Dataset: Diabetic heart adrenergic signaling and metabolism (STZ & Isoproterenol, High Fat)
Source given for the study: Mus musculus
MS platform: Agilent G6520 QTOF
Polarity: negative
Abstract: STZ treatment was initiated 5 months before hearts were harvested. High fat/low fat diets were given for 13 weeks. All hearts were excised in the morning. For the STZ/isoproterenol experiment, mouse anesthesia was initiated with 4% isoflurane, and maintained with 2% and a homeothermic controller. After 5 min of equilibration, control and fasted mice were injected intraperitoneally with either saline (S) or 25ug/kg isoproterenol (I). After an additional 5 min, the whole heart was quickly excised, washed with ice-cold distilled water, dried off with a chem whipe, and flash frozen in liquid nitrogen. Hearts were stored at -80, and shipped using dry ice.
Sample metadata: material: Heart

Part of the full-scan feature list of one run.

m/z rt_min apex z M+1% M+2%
443.133 8.19 1.7e3 - - -
325.031 8.23 1.3e3 - - -
121.030 8.69 2.6e3 - - -
247.047 8.79 1.9e3 - - -
325.028 8.82 1.3e3 1 27 -
571.498 8.84 2.9e3 - - -
959.974 8.87 1.6e3 - - -
211.079 8.94 1.3e3 - - -
233.002 9.01 1.9e3 - - -
325.031 9.01 1.5e3 1 23 41
248.974 9.15 1.5e3 - - -
247.045 9.22 2.6e3 - - -
233.046 9.34 1.6e3 - - -
198.893 9.44 1.5e3 - - -
345.088 9.50 1.3e3 - - -
233.044 9.55 1.3e3 - - -
122.968 9.62 3.8e3 - - -
246.898 9.65 1.5e3 - - -
188.940 9.72 2.5e3 - - -
249.037 9.72 1.3e3 - - -
116.964 9.80 2.8e3 - - -
256.852 9.85 1.3e3 - - -
443.132 9.93 2.3e3 - - -
959.974 9.93 1.5e3 - - -
391.288 9.97 1.6e3 1 32 -
208.935 10.00 2.8e3 1 14 -
92.929 10.00 2.1e3 - - -
325.029 10.00 2.0e3 - - -
367.243 10.00 1.3e3 - - -
162.840 10.02 1.5e3 - - -
286.912 10.03 1.6e3 - - -
94.926 10.05 1.4e3 - - -
210.932 10.05 1.3e3 - - -
442.136 10.10 1.9e3 - - -
188.940 10.33 2.6e3 - - -
635.210 10.37 1.8e3 - - -
122.968 10.40 4.4e3 - - -
176.984 10.40 1.4e3 - - -
405.158 10.43 1.5e3 - - -
325.030 10.46 1.8e3 - - -
